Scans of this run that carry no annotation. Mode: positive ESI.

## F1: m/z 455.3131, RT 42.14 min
455.3177 | 100; 437.4055 | 31; 399.1785 | 19; 413.4062 | 12; 438.4409 | 10; 217.0923 | 7; 245.2450 | 6; 436.4978 | 5; 216.1291 | 4; 385.2523 | 4; 315.2727 | 4; 329.2542 | 4; 423.4411 | 3; 409.4166 | 3; 400.1724 | 2; 343.4048 | 2; 411.4018 | 2; 203.1986 | 2; 392.4334 | 2; 371.2285 | 2; 201.1785 | 2; 381.2840 | 2; 367.3410 | 2; 301.2920 | 2; 155.1908 | 2; 175.1075 | 2; 341.2795 | 2; 231.2615 | 1; 267.1076 | 1; 427.4595 | 1; 295.2885 | 1; 447.0621 | 1; 187.0995 | 1; 353.2155 | 1; 287.1338 | 1; 283.1964 | 1

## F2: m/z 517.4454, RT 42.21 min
405.3899 | 100; 363.3435 | 16; 502.4711 | 12; 445.4804 | 5

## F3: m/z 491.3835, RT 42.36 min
473.4459 | 100; 433.3847 | 15; 431.3508 | 13; 435.3448 | 10; 474.4743 | 10; 123.1393 | 8; 446.4337 | 6; 445.3940 | 5; 455.5221 | 5; 472.7797 | 5; 151.1298 | 4; 378.3676 | 4; 179.2159 | 4; 463.4484 | 3; 461.5269 | 3; 415.3724 | 3; 379.2703 | 3; 109.1504 | 3; 347.2771 | 3

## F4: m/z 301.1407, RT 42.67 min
283.2801 | 100; 240.3047 | 83; 284.2314 | 38; 241.1898 | 28; 203.0837 | 27; 259.0519 | 26; 189.1168 | 23; 243.2877 | 22; 255.1488 | 15; 213.0920 | 15; 135.1615 | 14; 273.2553 | 13; 269.1532 | 13; 245.2830 | 12; 217.2508 | 12; 175.2031 | 11; 101.0916 | 9; 235.2492 | 7; 147.1405 | 7; 159.0606 | 7; 201.2207 | 6; 209.1855 | 6; 149.0933 | 5; 118.9931 | 5; 195.1316 | 5; 256.2494 | 4; 227.7695 | 4; 155.1298 | 4; 161.1216 | 4; 267.1293 | 4; 173.1670 | 4; 124.9328 | 4; 128.9898 | 4; 193.1894 | 3; 212.1192 | 3

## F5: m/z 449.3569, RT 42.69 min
431.4608 | 100; 309.1881 | 51; 308.2003 | 44; 141.1800 | 34; 142.1319 | 23; 291.1727 | 22; 85.1217 | 19; 290.2099 | 19; 391.4041 | 18; 123.0857 | 14; 151.1806 | 12; 289.1522 | 12; 99.1053 | 12; 307.2900 | 11; 393.3230 | 9; 86.1075 | 8; 413.5056 | 8; 137.1606 | 6; 100.1203 | 5; 389.4001 | 5; 392.4116 | 5; 432.4673 | 5; 167.0407 | 5; 349.3906 | 5; 149.1231 | 4; 95.0873 | 4; 337.2951 | 4; 361.3365 | 4; 347.3881 | 3; 179.2143 | 3; 168.1435 | 3; 405.4687 | 3; 365.4193 | 3; 323.3839 | 3; 83.0950 | 3

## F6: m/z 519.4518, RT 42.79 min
407.3090 | 100; 501.4562 | 79; 519.4560 | 71; 406.3216 | 62; 504.4045 | 16; 365.3573 | 10; 405.3694 | 10; 151.1867 | 10; 483.4722 | 8; 364.3282 | 8; 123.0644 | 7; 502.4986 | 6; 463.1523 | 5; 447.3345 | 4; 473.3852 | 3; 459.5630 | 3; 363.3303 | 3; 503.7030 | 3; 461.5653 | 3; 137.0829 | 3; 445.4536 | 3

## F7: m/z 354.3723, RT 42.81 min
284.3056 | 100; 336.3240 | 47; 295.3039 | 20; 286.2687 | 14; 337.3281 | 11; 296.3214 | 6; 309.3352 | 6; 298.2498 | 4; 285.2242 | 4; 308.2847 | 4; 151.1702 | 3; 269.3048 | 3; 282.9555 | 3; 267.0769 | 3; 299.1757 | 3

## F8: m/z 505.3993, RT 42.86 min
487.4721 | 100; 449.4588 | 15; 469.5686 | 14; 447.5332 | 12; 448.5376 | 12; 497.2639 | 10; 488.4714 | 9; 321.3387 | 7; 429.3584 | 6; 237.1776 | 5; 305.2659 | 4; 477.4758 | 4; 363.4138 | 4; 381.4193 | 4; 207.2025 | 3; 273.3423 | 3; 332.2410 | 3

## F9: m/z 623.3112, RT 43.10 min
567.3295 | 100; 606.4337 | 34; 267.2446 | 19; 322.0038 | 15; 511.3452 | 13; 605.7490 | 10; 604.8398 | 4

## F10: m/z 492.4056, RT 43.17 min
448.3820 | 100; 475.4723 | 45; 447.5168 | 18; 437.3351 | 8; 476.3939 | 4; 457.4583 | 3; 433.4401 | 3

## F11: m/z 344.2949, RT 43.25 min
312.3779 | 100; 327.3398 | 30; 326.4042 | 24; 298.2978 | 18; 299.2039 | 13; 154.1714 | 9; 284.2097 | 6; 311.3369 | 6; 87.9994 | 5; 223.2092 | 5; 267.2051 | 5; 313.3840 | 5; 302.3114 | 5; 138.9223 | 4; 316.1094 | 4; 226.1640 | 4; 309.2939 | 3; 329.4079 | 3; 221.2577 | 3; 262.2859 | 3

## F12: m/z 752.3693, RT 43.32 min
184.1062 | 100; 734.7639 | 31; 611.5968 | 17; 733.8746 | 12; 392.1157 | 9; 497.7427 | 9; 364.3736 | 9; 717.6624 | 8; 693.4529 | 7; 610.8447 | 6; 390.3819 | 6; 716.7036 | 6; 735.5462 | 6; 694.6495 | 5; 605.7253 | 5; 271.1862 | 5; 689.5740 | 5; 626.6780 | 5; 654.4765 | 5; 508.4319 | 4; 619.3460 | 4; 702.4841 | 4; 636.5698 | 4; 355.3217 | 3; 478.8711 | 3; 417.2498 | 3; 659.5222 | 3; 567.6441 | 3; 723.0297 | 3; 387.3318 | 3; 692.5107 | 3

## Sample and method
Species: Homo sapiens
Mass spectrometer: LTQ Orbitrap Velos
Preparation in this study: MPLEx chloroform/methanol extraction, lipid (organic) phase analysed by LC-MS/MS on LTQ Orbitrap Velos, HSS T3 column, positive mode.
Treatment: icMERS-CoV infection
Extract: MPLEx chloroform phase (lipids)
Method: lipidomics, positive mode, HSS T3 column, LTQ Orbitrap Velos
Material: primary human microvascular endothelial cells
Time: 24 h
Data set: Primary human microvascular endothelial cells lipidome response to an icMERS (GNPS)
